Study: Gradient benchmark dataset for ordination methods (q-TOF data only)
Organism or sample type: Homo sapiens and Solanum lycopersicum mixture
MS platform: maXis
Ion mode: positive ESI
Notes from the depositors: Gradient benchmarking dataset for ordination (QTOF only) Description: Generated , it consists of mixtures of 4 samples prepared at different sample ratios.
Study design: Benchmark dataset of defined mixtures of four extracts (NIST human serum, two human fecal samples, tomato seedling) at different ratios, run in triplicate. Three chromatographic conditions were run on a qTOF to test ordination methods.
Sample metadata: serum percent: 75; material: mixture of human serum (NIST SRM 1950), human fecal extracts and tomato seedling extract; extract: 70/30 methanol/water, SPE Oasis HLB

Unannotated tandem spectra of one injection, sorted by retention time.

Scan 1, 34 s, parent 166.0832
{"peakList": [[91.053,13.1],[93.068,6.1],[94.075,3.1],[103.053,100.0],[104.057,15.9],[105.059,2.2],[107.048,5.0],[118.064,2.8],[119.074,3.9],[120.080,80.5],[121.083,6.8],[136.073,3.3],[138.061,2.1]]}

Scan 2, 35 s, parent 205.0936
{"peakList": [[91.052,19.9],[105.031,5.8],[105.066,3.8],[115.052,31.5],[116.061,7.6],[117.058,19.9],[118.063,100.0],[119.066,17.2],[130.062,23.5],[131.069,5.0],[132.080,29.7],[142.065,29.5],[143.071,65.3],[144.079,34.4],[145.082,7.5],[146.059,65.7],[147.060,9.2],[159.090,16.3],[160.077,5.6],[170.060,22.0],[188.071,7.0],[203.064,5.7]]}

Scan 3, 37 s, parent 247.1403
{"peakList": [[91.055,4.0],[115.055,7.1],[116.058,3.9],[117.067,9.8],[118.064,81.2],[119.067,6.3],[120.084,2.1],[127.049,2.2],[142.064,11.5],[143.071,36.4],[144.046,3.4],[144.079,47.1],[145.083,8.3],[146.059,100.0],[147.064,17.7],[148.059,3.3],[155.059,3.8],[160.074,4.8],[170.059,29.8],[188.070,44.8],[189.073,5.3]]}

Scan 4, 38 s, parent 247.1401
{"peakList": [[91.054,3.3],[115.053,7.5],[117.069,7.7],[118.063,49.8],[119.067,8.3],[142.065,8.3],[143.071,20.4],[144.079,41.0],[145.083,3.1],[146.059,100.0],[147.062,11.0],[155.059,2.6],[170.061,19.2],[188.070,34.5],[189.073,5.1]]}

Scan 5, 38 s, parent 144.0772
{"peakList": [[89.039,12.7],[91.052,20.9],[103.045,13.1],[115.050,54.6],[116.061,12.6],[117.054,49.0],[127.039,9.3],[128.051,18.7],[142.064,26.7],[144.077,100.0]]}

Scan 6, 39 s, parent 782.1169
{"peakList": [[143.070,3.0],[144.080,100.0],[145.082,10.8],[161.107,8.7],[162.114,2.8],[622.029,15.9],[623.042,2.4]]}

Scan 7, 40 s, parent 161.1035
{"peakList": [[91.051,5.0],[103.054,7.1],[105.030,2.9],[115.053,36.7],[116.060,8.9],[117.069,30.7],[118.049,3.1],[118.076,4.9],[127.050,4.0],[128.059,3.2],[129.049,2.7],[130.057,2.8],[142.063,8.4],[143.072,48.2],[144.079,100.0],[145.082,19.9],[149.985,2.5],[155.061,9.9]]}

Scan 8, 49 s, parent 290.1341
{"peakList": [[91.054,8.8],[94.064,3.8],[105.032,28.8],[108.078,5.4],[122.095,7.0],[123.039,6.0],[124.113,3.7],[133.064,3.6],[150.092,21.8],[153.070,3.9],[168.101,100.0],[169.105,10.1],[219.091,4.8],[272.128,6.5],[273.117,3.8],[288.135,3.7],[290.133,15.6]]}

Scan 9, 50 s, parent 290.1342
{"peakList": [[91.053,3.8],[105.032,37.6],[106.036,5.4],[119.047,5.9],[122.095,5.4],[124.110,3.5],[132.079,2.3],[150.090,13.7],[168.101,100.0],[169.104,7.4],[272.126,5.5],[290.138,12.1]]}

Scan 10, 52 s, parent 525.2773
{"peakList": [[204.139,100.0],[270.091,100.0],[317.206,95.1],[483.120,97.5]]}

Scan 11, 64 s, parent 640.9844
{"peakList": [[131.077,5.3],[311.936,4.4],[435.962,6.8],[455.995,6.1],[501.992,4.3],[540.001,5.7],[562.004,6.9],[582.021,10.7],[602.020,100.0],[603.021,10.9],[617.968,6.6]]}

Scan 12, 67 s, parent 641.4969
{"peakList": [[125.992,3.9],[331.959,3.7],[337.198,4.3],[435.983,3.9],[455.985,6.9],[518.003,13.0],[540.010,8.0],[542.006,4.8],[562.005,5.2],[582.018,18.6],[602.022,100.0],[603.017,14.6],[604.034,5.0],[619.962,3.6],[622.016,3.7],[637.975,6.5],[639.957,4.4]]}
